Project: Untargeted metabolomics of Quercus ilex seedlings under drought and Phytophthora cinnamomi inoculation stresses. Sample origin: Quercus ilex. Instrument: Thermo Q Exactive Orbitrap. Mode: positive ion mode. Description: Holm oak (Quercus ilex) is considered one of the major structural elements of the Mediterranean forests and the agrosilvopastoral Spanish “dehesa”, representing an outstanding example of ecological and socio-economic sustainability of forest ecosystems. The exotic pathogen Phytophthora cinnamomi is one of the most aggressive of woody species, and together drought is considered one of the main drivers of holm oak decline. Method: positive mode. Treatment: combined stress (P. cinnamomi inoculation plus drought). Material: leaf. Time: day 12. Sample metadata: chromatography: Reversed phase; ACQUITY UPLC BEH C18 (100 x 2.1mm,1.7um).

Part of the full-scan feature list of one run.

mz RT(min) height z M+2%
122.9737 2.60 8.3e5 - -
303.0860 2.66 3.6e6 1 -
177.9921 2.66 1.7e6 - -
281.1064 2.70 3.7e6 1 5
157.0833 2.70 2.5e6 - -
242.0995 2.70 7.9e5 - -
134.9963 2.71 2.1e6 - -
817.1087 2.73 1.9e6 1 11
802.1091 2.73 1.3e6 1 -
200.0915 2.73 1.0e6 - -
471.0190 2.78 1.4e6 1 -
139.0728 2.78 8.0e5 - -
453.1386 2.80 1.6e6 1 -
155.0701 2.80 1.2e6 - -
301.0916 2.80 1.0e6 1 -
421.1676 2.80 9.0e5 - -
437.1074 2.81 4.7e6 1 4
459.0893 2.81 9.5e5 1 -
303.1048 2.82 1.4e6 1 -
206.1385 2.84 1.3e6 - -
482.1289 2.85 2.8e6 1 -
487.0842 2.85 1.8e6 1 -
465.1023 2.85 1.1e6 1 -
313.0551 2.87 2.4e6 1 -
217.1044 2.87 1.9e6 1 -
195.1226 2.87 9.8e5 - -
421.0761 2.87 9.6e5 1 -
753.1656 2.87 9.0e5 1 -
447.0917 2.87 8.0e5 1 -
169.0494 2.88 1.3e6 1 -
145.0858 2.89 5.2e6 1 -
167.0676 2.89 3.1e6 1 -
407.0968 2.89 2.4e6 1 -
127.0752 2.89 2.1e6 1 -
635.0874 2.89 1.9e6 1 -
190.1436 2.89 9.2e5 - -
230.1385 2.92 8.4e5 - -
213.0756 2.94 2.3e6 1 -
235.0574 2.94 1.3e6 1 -
134.9963 2.95 2.4e6 - -
